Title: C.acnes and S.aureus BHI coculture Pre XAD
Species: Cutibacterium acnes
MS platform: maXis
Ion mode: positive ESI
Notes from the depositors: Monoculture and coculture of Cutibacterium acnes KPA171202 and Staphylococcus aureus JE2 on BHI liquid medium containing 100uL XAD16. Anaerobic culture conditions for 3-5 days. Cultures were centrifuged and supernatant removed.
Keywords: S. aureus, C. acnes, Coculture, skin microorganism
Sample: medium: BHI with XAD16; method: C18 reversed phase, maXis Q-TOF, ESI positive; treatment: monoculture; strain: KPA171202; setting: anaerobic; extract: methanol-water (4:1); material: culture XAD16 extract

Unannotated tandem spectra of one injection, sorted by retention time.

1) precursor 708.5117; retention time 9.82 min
495.2651 ... 100
551.3306 ... 77
607.3928 ... 58
663.4504 ... 41
244.1298 ... 33
552.3339 ... 29
496.2701 ... 24
608.3937 ... 23
439.2039 ... 20
664.4521 ... 19
609.3923 ... 8
440.2087 ... 7
259.1736 ... 7
383.1411 ... 7
497.2679 ... 7
147.0791 ... 6
665.4638 ... 6
227.1025 ... 6

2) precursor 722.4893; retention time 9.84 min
551.3271 ... 100
495.2654 ... 99
685.4338 ... 87
607.3906 ... 70
663.4527 ... 35
552.3312 ... 33
496.2688 ... 32
608.3922 ... 28
439.2022 ... 19
664.4562 ... 16
609.3978 ... 6
497.2726 ... 6
553.3369 ... 5
440.2057 ... 5
686.4374 ... 4

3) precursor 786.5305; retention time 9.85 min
124.0876 ... 100
125.0820 ... 43
551.3268 ... 25
607.3862 ... 17
663.4513 ... 16
495.2628 ... 12
608.3961 ... 12
552.3278 ... 11
496.2724 ... 9
553.3332 ... 5
664.4440 ... 5
439.2018 ... 4
126.0829 ... 4

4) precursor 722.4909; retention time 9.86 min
551.3278 ... 100
495.2645 ... 98
685.4347 ... 91
607.3907 ... 80
663.4523 ... 38
552.3314 ... 36
608.3939 ... 31
496.2694 ... 27
439.2020 ... 21
664.4556 ... 17
609.3957 ... 7
553.3354 ... 6
440.2056 ... 5
665.4609 ... 5
686.4366 ... 4
497.2709 ... 4

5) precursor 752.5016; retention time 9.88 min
551.3303 ... 100
607.3890 ... 99
495.2646 ... 91
663.4543 ... 61
608.3947 ... 42
552.3294 ... 40
664.4612 ... 24
496.2703 ... 24
439.2004 ... 16
685.4258 ... 10
553.3301 ... 8
609.3912 ... 8
497.2780 ... 7
749.5208 ... 6
364.1737 ... 5
497.2501 ... 5
334.1623 ... 4
552.4047 ... 4

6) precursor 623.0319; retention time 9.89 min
623.0316 ... 100
540.0059 ... 98
477.9896 ... 42
558.0172 ... 30
475.9948 ... 24
393.9707 ... 22
455.9866 ... 21
413.9777 ... 18
415.9737 ... 14
541.0085 ... 14
331.9530 ... 11
351.9612 ... 8
289.9440 ... 8
457.9834 ... 7
353.9538 ... 6
290.9280 ... 5
287.9475 ... 5
373.9659 ... 4

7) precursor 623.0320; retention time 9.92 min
540.0051 ... 100
623.0325 ... 94
477.9903 ... 40
558.0182 ... 36
475.9945 ... 25
393.9703 ... 23
455.9887 ... 18
413.9755 ... 17
415.9741 ... 13
541.0082 ... 11
331.9523 ... 10
351.9588 ... 9
457.9856 ... 7
289.9436 ... 5
287.9465 ... 5
329.9584 ... 5
559.0223 ... 4
333.9489 ... 4

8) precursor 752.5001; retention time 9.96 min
551.3287 ... 100
495.2685 ... 86
607.3926 ... 67
663.4539 ... 54
552.3344 ... 36
608.3948 ... 33
664.4643 ... 20
439.2050 ... 20
496.2682 ... 18
685.4343 ... 11
553.3348 ... 8
665.4739 ... 7
497.2701 ... 6
609.3984 ... 5
443.2307 ... 4
193.1270 ... 4
383.1335 ... 4
268.1627 ... 3

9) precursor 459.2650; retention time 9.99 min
291.0792 ... 100
347.1396 ... 76
403.2058 ... 47
457.3466 ... 24
292.0795 ... 16
404.2123 ... 11
348.1436 ... 9
118.0882 ... 7
255.1681 ... 7
137.0952 ... 6
188.0717 ... 5
95.0901 ... 5
230.1405 ... 5
228.1076 ... 5
104.0161 ... 4
326.0351 ... 4
175.1118 ... 4
211.1409 ... 4

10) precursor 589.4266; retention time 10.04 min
589.4299 ... 100
587.5460 ... 10
403.2060 ... 3
558.0197 ... 3
237.1201 ... 3
108.0885 ... 2
413.9752 ... 2
559.0132 ... 2
587.4546 ... 2
445.1724 ... 2
128.0630 ... 2
205.1264 ... 2
269.9685 ... 2
118.0878 ... 2
586.0152 ... 2

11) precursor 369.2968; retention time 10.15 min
369.2961 ... 100
206.1112 ... 6
285.0118 ... 5
109.0933 ... 5
110.1032 ... 5
175.0695 ... 5
102.0526 ... 4
132.0160 ... 4
279.1750 ... 4
114.0957 ... 4
142.0477 ... 4
266.2547 ... 4
323.3484 ... 4
123.0793 ... 4
187.0308 ... 4
229.0659 ... 4

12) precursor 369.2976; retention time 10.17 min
369.2934 ... 100
217.1761 ... 7
213.1666 ... 6
121.1048 ... 6
183.1073 ... 5
112.0743 ... 5
133.1087 ... 5
235.1039 ... 5
202.1893 ... 5
248.0344 ... 5

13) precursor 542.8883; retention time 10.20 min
157.1218 ... 100
115.0781 ... 30
311.2940 ... 26
256.2595 ... 19
233.1789 ... 16
371.2435 ... 16
540.5354 ... 16
251.1094 ... 15
215.1641 ... 14
299.2536 ... 13
219.1807 ... 13
313.1939 ... 12
429.2923 ... 11
159.1428 ... 11
117.0873 ... 10
354.2405 ... 10
381.2217 ... 10
158.1272 ... 10

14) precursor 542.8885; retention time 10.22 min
157.1206 ... 100
284.2842 ... 31
429.2663 ... 29
541.3650 ... 29
215.1683 ... 27
411.2650 ... 26
371.2451 ... 25
299.2486 ... 25
158.1268 ... 23
115.0741 ... 23
540.5081 ... 22
132.1009 ... 20
540.3110 ... 20
256.2521 ... 19
229.1557 ... 19
295.1860 ... 18
353.2320 ... 17
527.3649 ... 16

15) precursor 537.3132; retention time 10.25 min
282.2737 ... 100
283.2847 ... 30
299.3151 ... 18
281.2932 ... 14
157.1186 ... 11
256.2628 ... 11
115.0745 ... 11
208.1274 ... 9
120.0881 ... 9
236.1239 ... 9
535.3394 ... 8
255.1500 ... 7
132.1056 ... 7
281.3272 ... 7
284.2620 ... 6
535.2613 ... 6
303.1215 ... 6
123.1166 ... 6

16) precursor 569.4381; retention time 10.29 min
363.2600 ... 100
569.4358 ... 88
157.1003 ... 49
219.1720 ... 37
307.2009 ... 33
251.1376 ... 28
364.2800 ... 24
513.3699 ... 15
311.3204 ... 13
308.2094 ... 13
251.1696 ... 9
284.2848 ... 9
363.3442 ... 7
282.2804 ... 7
283.2783 ... 7
363.1940 ... 7
307.2763 ... 6
163.1107 ... 6

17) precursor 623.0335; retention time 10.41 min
540.0044 ... 100
623.0304 ... 89
477.9898 ... 42
558.0151 ... 31
393.9680 ... 26
475.9938 ... 22
455.9894 ... 18
415.9726 ... 16
413.9756 ... 16
541.0110 ... 13
331.9543 ... 12
351.9625 ... 8
289.9431 ... 6
353.9545 ... 6
457.9774 ... 6
478.9905 ... 5
269.9375 ... 5
287.9477 ... 5

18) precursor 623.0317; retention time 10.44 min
540.0066 ... 100
623.0324 ... 93
477.9882 ... 46
558.0192 ... 41
475.9936 ... 24
455.9882 ... 19
393.9709 ... 18
541.0090 ... 15
331.9541 ... 14
415.9727 ... 14
413.9766 ... 14
351.9578 ... 10
289.9439 ... 6
333.9473 ... 6
457.9835 ... 6
478.9843 ... 5
373.9647 ... 5
353.9546 ... 5

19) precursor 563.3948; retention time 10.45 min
560.5214 ... 100
310.3100 ... 46
282.2809 ... 42
561.5184 ... 35
157.1224 ... 34
299.3037 ... 25
560.4206 ... 22
215.1690 ... 16
561.4152 ... 14
327.3349 ... 14
281.2955 ... 13
283.2786 ... 10
429.2809 ... 10
309.3277 ... 9
559.5184 ... 8
311.3160 ... 7
99.0831 ... 7
117.0879 ... 7

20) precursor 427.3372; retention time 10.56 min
427.3365 ... 100
425.2020 ... 7
412.3142 ... 6
280.1507 ... 6
356.2574 ... 5
107.0836 ... 5
121.0966 ... 5
171.0050 ... 5
211.1425 ... 5
224.1244 ... 5
373.2718 ... 5
380.2254 ... 5
123.1162 ... 4
176.0608 ... 4
100.0173 ... 4
209.1187 ... 4
328.1122 ... 4
134.0440 ... 4

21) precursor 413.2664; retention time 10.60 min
413.2716 ... 100
301.1459 ... 65
189.0199 ... 26
302.1465 ... 13
150.1344 ... 7
222.1233 ... 7
173.1362 ... 7
238.0926 ... 6
109.0967 ... 6
197.0434 ... 6
183.1108 ... 6
214.0894 ... 6
248.2394 ... 6
182.0516 ... 6
220.0816 ... 5
156.1051 ... 5
370.2729 ... 5

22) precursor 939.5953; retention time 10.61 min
939.5855 ... 100
527.2996 ... 9
472.2491 ... 7
415.1764 ... 6
638.3068 ... 5
528.3188 ... 5
416.1745 ... 4
582.2462 ... 4
581.2097 ... 4
471.2361 ... 3
937.5284 ... 3
473.2270 ... 3
676.3638 ... 3
694.3675 ... 3
528.2834 ... 3
675.3290 ... 2
529.2897 ... 2

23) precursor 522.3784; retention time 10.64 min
149.0234 ... 100
132.1018 ... 15
167.0350 ... 15
150.0261 ... 10
209.1451 ... 4
122.0840 ... 3
196.0670 ... 3
290.9335 ... 3
390.3293 ... 3

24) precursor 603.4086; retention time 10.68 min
603.4102 ... 100
601.5267 ... 19
157.1242 ... 15
371.2381 ... 15
429.2861 ... 9
215.1604 ... 8
487.3130 ... 5
527.3477 ... 5
115.0842 ... 5
433.2519 ... 5
118.0890 ... 4
255.1580 ... 4
585.3842 ... 4
601.4270 ... 4
278.1724 ... 4
411.2844 ... 4
261.0536 ... 4
139.1480 ... 4

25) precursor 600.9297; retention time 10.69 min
157.1234 ... 100
215.1640 ... 30
469.3052 ... 29
273.2051 ... 25
158.1222 ... 20
505.3261 ... 20
527.3461 ... 18
599.3331 ... 16
216.1728 ... 15
115.0746 ... 14
99.0787 ... 14
353.2235 ... 13
145.0818 ... 13
429.2762 ... 11
175.1304 ... 11
520.9758 ... 11
599.4052 ... 10
121.1028 ... 10

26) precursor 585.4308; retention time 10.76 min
585.4243 ... 100
219.1746 ... 61
305.1955 ... 40
249.1244 ... 31
282.2789 ... 24
163.1107 ... 17
558.0121 ... 15
511.3539 ... 13
306.1895 ... 12
379.2633 ... 11
220.1771 ... 8
493.9893 ... 8
303.1813 ... 7
283.2860 ... 7
195.1410 ... 7
293.1807 ... 7
567.4226 ... 6
139.0435 ... 6

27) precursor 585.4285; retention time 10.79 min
585.4296 ... 100
219.1744 ... 46
249.1313 ... 24
220.1763 ... 15
305.1895 ... 15
229.1529 ... 13
558.0247 ... 12
282.2755 ... 11
475.9918 ... 11
455.3024 ... 10
306.1898 ... 9
303.1775 ... 8
250.1266 ... 7
169.0697 ... 7
163.1134 ... 7
291.1705 ... 7
567.3956 ... 6
583.3832 ... 6

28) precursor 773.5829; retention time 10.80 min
773.5882 ... 100
219.1742 ... 55
199.1402 ... 8
285.0193 ... 8
215.1434 ... 8
359.0433 ... 7
456.2899 ... 7
118.0924 ... 6
231.1234 ... 6
220.1843 ... 6
204.1401 ... 6
355.0938 ... 6
463.2745 ... 6
576.2430 ... 5

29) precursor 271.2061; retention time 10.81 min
225.1588 ... 100
226.1447 ... 37
207.1522 ... 33
168.1017 ... 31
224.1327 ... 18
167.1160 ... 17
169.0853 ... 13
140.1084 ... 13
98.0622 ... 12
230.1320 ... 12
227.1382 ... 8
148.0931 ... 8
254.2398 ... 7
96.0860 ... 6
212.0858 ... 6
179.1195 ... 6
225.2029 ... 6
254.1590 ... 6

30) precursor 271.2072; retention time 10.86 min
225.1613 ... 100
168.1011 ... 48
226.1449 ... 30
140.1075 ... 20
169.0826 ... 18
207.1497 ... 15
167.1165 ... 15
179.1186 ... 13
224.1272 ... 11
254.2490 ... 10
126.0886 ... 9
212.1209 ... 7
196.1381 ... 7
190.0973 ... 7
190.1156 ... 6
210.1108 ... 6
169.1049 ... 6
122.0568 ... 6

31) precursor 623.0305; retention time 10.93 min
540.0121 ... 100
623.0377 ... 92
477.9986 ... 49
558.0266 ... 34
476.0002 ... 24
393.9785 ... 22
455.9900 ... 21
415.9774 ... 18
541.0125 ... 17
413.9820 ... 17
331.9518 ... 17
291.9404 ... 10
287.9543 ... 10
351.9673 ... 10
289.9448 ... 9
269.9373 ... 9
457.9955 ... 6
290.9348 ... 6

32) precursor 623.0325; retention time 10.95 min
540.0073 ... 100
623.0343 ... 97
477.9917 ... 48
558.0173 ... 38
393.9730 ... 25
475.9946 ... 23
331.9554 ... 20
455.9882 ... 17
415.9738 ... 15
351.9633 ... 14
541.0043 ... 14
413.9784 ... 10
457.9832 ... 8
353.9554 ... 8
289.9452 ... 8
395.9708 ... 7
333.9478 ... 6
411.9799 ... 6

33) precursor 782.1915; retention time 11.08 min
782.1915 ... 100
356.0715 ... 42
357.0742 ... 41
360.0317 ... 38
299.0622 ... 38
361.0235 ... 28
355.0635 ... 26
301.0580 ... 24
300.0632 ... 24
373.0932 ... 20
286.0028 ... 19
223.0656 ... 19
225.0457 ... 18
358.0654 ... 18
359.0279 ... 18
374.0913 ... 18
375.0838 ... 17
362.0333 ... 16

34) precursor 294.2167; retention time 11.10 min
249.1596 ... 100
294.2171 ... 39
221.1654 ... 38
247.1443 ... 21
193.1336 ... 20
125.0686 ... 16
134.0956 ... 13
137.0695 ... 11
237.1181 ... 8
153.1199 ... 6
162.0865 ... 6
165.1046 ... 5
223.0984 ... 5
250.1567 ... 5
191.1208 ... 5
255.1358 ... 4
126.0737 ... 4
166.1064 ... 4

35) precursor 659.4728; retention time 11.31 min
157.1240 ... 100
215.1675 ... 29
233.1777 ... 23
115.0800 ... 22
389.2527 ... 20
659.4723 ... 19
273.2122 ... 18
488.3132 ... 18
371.2217 ... 17
206.1451 ... 17
411.2716 ... 17
273.1974 ... 16
527.3562 ... 15
253.0908 ... 15
429.2766 ... 13
142.1382 ... 13
215.1443 ... 13
621.4239 ... 13

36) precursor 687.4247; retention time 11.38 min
685.4491 ... 100
685.2291 ... 63
195.1853 ... 47
300.0630 ... 45
283.1700 ... 42
375.3062 ... 42
277.1059 ... 39

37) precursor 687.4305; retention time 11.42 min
685.4308 ... 100
685.3887 ... 51
645.3737 ... 31
322.1688 ... 30
599.4208 ... 30
421.2325 ... 29
360.0155 ... 28
209.0926 ... 27
645.3342 ... 27
202.0239 ... 26
346.9940 ... 26
430.1834 ... 26

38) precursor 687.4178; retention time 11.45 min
687.4159 ... 100
685.4401 ... 19
645.3706 ... 13
269.1153 ... 4
497.2733 ... 4
295.1475 ... 4
477.3255 ... 4
398.1888 ... 4

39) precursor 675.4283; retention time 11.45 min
675.4289 ... 100
673.5230 ... 13
588.2404 ... 9
562.1553 ... 7
673.2958 ... 6
354.1444 ... 6
229.1552 ... 6
148.0082 ... 5
198.1501 ... 5
137.0278 ... 5
303.1809 ... 5
632.2234 ... 5
489.3565 ... 5
124.0849 ... 5
314.0744 ... 5
337.1705 ... 5
217.0755 ... 4
133.9845 ... 4

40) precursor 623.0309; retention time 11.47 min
540.0070 ... 100
623.0334 ... 90
477.9888 ... 40
475.9930 ... 32
558.0142 ... 32
393.9707 ... 25
415.9713 ... 24
455.9868 ... 21
413.9787 ... 17
351.9641 ... 15
331.9535 ... 14
541.0132 ... 14
478.9933 ... 10
333.9463 ... 9
289.9395 ... 9
457.9892 ... 7
287.9449 ... 7
349.9597 ... 7

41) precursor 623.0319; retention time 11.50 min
623.0330 ... 100
540.0038 ... 97
477.9916 ... 45
393.9683 ... 40
558.0192 ... 36
455.9897 ... 28
475.9934 ... 23
413.9762 ... 19
415.9708 ... 17
331.9573 ... 16
329.9557 ... 13
541.0112 ... 13
353.9491 ... 10
351.9629 ... 9
478.9874 ... 9
289.9391 ... 8
411.9899 ... 7
457.9774 ... 7

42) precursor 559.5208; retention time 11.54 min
559.5174 ... 100
557.4196 ... 7
556.4485 ... 6
557.4805 ... 6
137.0949 ... 6
360.1926 ... 5
340.1308 ... 5
193.1427 ... 5

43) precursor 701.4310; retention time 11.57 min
701.4298 ... 100
699.4871 ... 3
118.0914 ... 2
699.3135 ... 2
121.1009 ... 2
213.1051 ... 2
273.1606 ... 2
659.5253 ... 2
223.0691 ... 2
265.0987 ... 2
529.3489 ... 2

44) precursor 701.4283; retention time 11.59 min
701.4286 ... 100
699.5612 ... 2
285.0039 ... 2
281.1657 ... 2
699.4880 ... 2
399.2840 ... 2
239.0119 ... 2
432.2441 ... 2
235.1377 ... 2
438.2010 ... 2
483.3344 ... 2

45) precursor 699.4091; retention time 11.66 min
699.4168 ... 100
355.0605 ... 7
529.2807 ... 4
132.9884 ... 4
511.2554 ... 4
697.5551 ... 4
680.4495 ... 4
409.1861 ... 3
177.0585 ... 3
286.1808 ... 3
485.4434 ... 3
209.0162 ... 3
275.1278 ... 3
307.1296 ... 3
623.3736 ... 3
497.2867 ... 3
539.1816 ... 3

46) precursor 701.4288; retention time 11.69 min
701.4313 ... 100
699.4182 ... 39
699.5406 ... 4
699.3502 ... 3
413.0659 ... 3
389.0891 ... 3
234.0182 ... 3
576.2892 ... 3
698.4526 ... 3
224.0632 ... 3
495.0029 ... 3
132.9751 ... 3
558.2905 ... 3
235.1389 ... 3
573.2382 ... 3

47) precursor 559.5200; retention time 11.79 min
559.5123 ... 100
557.4347 ... 27
229.0791 ... 9
412.1615 ... 8
109.1016 ... 7
217.0524 ... 7
300.1396 ... 7
183.0463 ... 6
556.4445 ... 6
163.0547 ... 5
484.2088 ... 5
301.1582 ... 5
104.9903 ... 5
259.1401 ... 5
360.1880 ... 5

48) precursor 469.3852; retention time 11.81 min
469.3876 ... 100
123.1204 ... 13
189.0172 ... 7
379.1864 ... 6
467.1926 ... 5

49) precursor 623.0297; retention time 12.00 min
623.0351 ... 100
540.0094 ... 80
477.9907 ... 46
393.9719 ... 43
558.0158 ... 35
475.9936 ... 32
455.9888 ... 29
331.9528 ... 25
413.9813 ... 20
415.9821 ... 19
125.9933 ... 16
351.9616 ... 16
291.9422 ... 14
352.9435 ... 13
541.0021 ... 13
395.9691 ... 12
621.4167 ... 12
329.9548 ... 12

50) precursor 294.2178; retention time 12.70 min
249.1592 ... 100
247.1434 ... 31
294.2193 ... 27
125.0715 ... 25
221.1652 ... 24
137.0722 ... 19
250.1605 ... 14
134.0934 ... 10
191.1122 ... 10
222.2218 ... 9
193.0979 ... 8
117.9659 ... 7
165.0685 ... 6
239.1312 ... 6
252.1219 ... 6
292.2061 ... 6
123.0558 ... 6
182.1227 ... 5

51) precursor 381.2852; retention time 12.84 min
336.2293 ... 100
381.2839 ... 76
291.1711 ... 52
234.1150 ... 49
126.0892 ... 29
206.1136 ... 20
180.1017 ... 18
263.1404 ... 15
279.1646 ... 13
292.1667 ... 13
168.0999 ... 12
225.1584 ... 9
322.2141 ... 8
293.1890 ... 8
235.1190 ... 8
266.1434 ... 8
295.1568 ... 7
98.0657 ... 6

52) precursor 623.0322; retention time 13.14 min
540.0038 ... 100
623.0300 ... 94
477.9880 ... 45
558.0135 ... 34
393.9711 ... 24
455.9862 ... 23
475.9907 ... 22
415.9714 ... 17
413.9752 ... 16
331.9523 ... 15
541.0071 ... 13
351.9600 ... 8
289.9451 ... 7
457.9814 ... 7
269.9364 ... 7
353.9543 ... 6
478.9890 ... 5
395.9691 ... 5

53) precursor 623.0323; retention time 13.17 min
623.0317 ... 100
540.0045 ... 85
477.9885 ... 35
558.0150 ... 29
475.9930 ... 20
455.9848 ... 17
393.9692 ... 17
331.9531 ... 13
415.9701 ... 13
413.9741 ... 12
541.0082 ... 11
351.9602 ... 9
289.9438 ... 6
353.9567 ... 5
333.9489 ... 5
373.9657 ... 5
478.9888 ... 4
457.9834 ... 4

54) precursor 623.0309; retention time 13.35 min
540.0062 ... 100
623.0328 ... 90
477.9899 ... 41
558.0165 ... 37
475.9941 ... 26
393.9711 ... 22
455.9858 ... 20
415.9729 ... 15
413.9771 ... 14
331.9542 ... 13
541.0089 ... 11
351.9601 ... 8
289.9433 ... 8
457.9833 ... 7
395.9661 ... 5
478.9888 ... 4
373.9633 ... 4
287.9485 ... 4

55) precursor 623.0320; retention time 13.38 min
540.0057 ... 100
623.0311 ... 96
477.9893 ... 40
558.0170 ... 31
393.9696 ... 22
475.9947 ... 22
455.9893 ... 16
413.9764 ... 15
541.0101 ... 12
415.9732 ... 12
331.9534 ... 12
351.9602 ... 9
289.9420 ... 8
457.9864 ... 6
353.9559 ... 4
333.9506 ... 4
287.9476 ... 4
291.9388 ... 4

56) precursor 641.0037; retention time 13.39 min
602.0294 ... 100
622.0341 ... 95
614.0138 ... 52
410.4905 ... 49
240.9088 ... 45
444.3968 ... 44
120.0624 ... 41
233.0964 ... 39
392.1322 ... 38
155.0796 ... 38
331.9757 ... 36
364.1141 ... 35
526.1507 ... 35
199.0253 ... 34
343.1801 ... 34
434.4743 ... 33
525.8745 ... 33
531.2928 ... 33

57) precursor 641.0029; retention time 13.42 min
602.0251 ... 100
622.0319 ... 80
120.0784 ... 42
230.1127 ... 38
502.4171 ... 32
229.1564 ... 31
429.7389 ... 29
603.0193 ... 29
520.2035 ... 27
370.1217 ... 27
501.0228 ... 23
229.1154 ... 23
392.2492 ... 23
458.2559 ... 21
201.1265 ... 21
195.1115 ... 21
549.4164 ... 20
334.1248 ... 19

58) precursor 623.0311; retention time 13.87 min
623.0316 ... 100
540.0057 ... 95
477.9885 ... 41
558.0167 ... 30
475.9937 ... 20
393.9712 ... 19
455.9876 ... 16
413.9764 ... 13
415.9718 ... 13
541.0095 ... 12
331.9533 ... 10
351.9601 ... 8
289.9431 ... 6
457.9821 ... 6
290.9275 ... 4
287.9486 ... 4
373.9631 ... 4
353.9531 ... 4

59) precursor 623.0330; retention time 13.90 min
623.0334 ... 100
540.0056 ... 99
477.9891 ... 42
558.0167 ... 31
475.9929 ... 23
393.9702 ... 21
455.9858 ... 17
413.9769 ... 14
415.9722 ... 13
331.9529 ... 11
541.0098 ... 11
351.9575 ... 8
457.9843 ... 7
289.9420 ... 6
269.9367 ... 5
478.9904 ... 5
353.9549 ... 5
373.9638 ... 4

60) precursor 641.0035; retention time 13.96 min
602.0250 ... 100
622.0346 ... 56
409.9116 ... 40
487.9667 ... 34
603.0257 ... 34
337.9549 ... 24
447.8540 ... 22
546.5807 ... 22
130.1008 ... 22
348.0029 ... 22
568.0632 ... 21
